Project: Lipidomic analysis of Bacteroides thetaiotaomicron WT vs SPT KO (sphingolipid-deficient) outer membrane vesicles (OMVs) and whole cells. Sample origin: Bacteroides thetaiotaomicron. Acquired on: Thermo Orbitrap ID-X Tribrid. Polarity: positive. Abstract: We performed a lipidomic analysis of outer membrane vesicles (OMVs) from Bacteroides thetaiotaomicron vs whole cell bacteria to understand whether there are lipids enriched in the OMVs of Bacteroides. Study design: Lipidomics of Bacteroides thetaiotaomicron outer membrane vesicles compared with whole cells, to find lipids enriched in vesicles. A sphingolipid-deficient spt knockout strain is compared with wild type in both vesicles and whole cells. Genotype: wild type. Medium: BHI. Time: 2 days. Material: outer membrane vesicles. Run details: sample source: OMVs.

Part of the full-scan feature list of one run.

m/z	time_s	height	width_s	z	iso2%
300.290	264	1.9e6	3	1	-
372.347	265	1.3e6	3	1	3
346.332	268	7.7e5	3	1	-
371.163	268	4.9e5	3	1	-
356.352	269	5.0e7	2	1	3
344.352	269	2.8e6	3	1	2
331.224	271	2.4e6	3	1	2
326.269	271	2.1e6	3	1	2
810.558	271	6.7e5	3	1	11
286.310	271	4.1e6	3	1	2
268.300	271	2.0e6	3	1	2
722.505	271	1.6e6	3	1	9
766.531	271	1.0e6	3	1	12
308.292	271	9.7e5	2	1	-
370.295	271	1.1e7	3	1	3
634.453	271	2.9e6	3	1	8
678.479	271	2.1e6	3	1	9
375.251	271	7.3e5	3	1	-
414.322	272	2.0e7	3	1	4
397.295	272	9.6e6	3	1	3
546.400	272	7.6e6	3	1	5
590.427	272	4.2e6	3	1	7
227.128	272	2.5e6	3	1	1
438.343	272	1.8e6	2	1	2
271.154	272	1.6e6	3	1	-
353.269	272	7.7e5	3	1	-
485.347	272	6.3e5	3	1	-
458.348	272	2.9e7	3	1	4
502.374	272	1.6e7	3	1	5
441.321	272	5.2e6	3	1	4
482.369	272	2.2e6	3	1	4
419.277	272	4.3e5	3	1	-
526.395	273	1.8e6	3	1	5
338.303	273	1.4e7	4	1	2
316.321	273	1.2e7	4	1	2
298.310	273	2.9e6	3	1	2
570.422	273	1.5e6	3	1	6
614.448	273	1.1e6	3	1	6
658.474	273	6.5e5	3	1	7
653.617	273	5.2e5	3	1	10
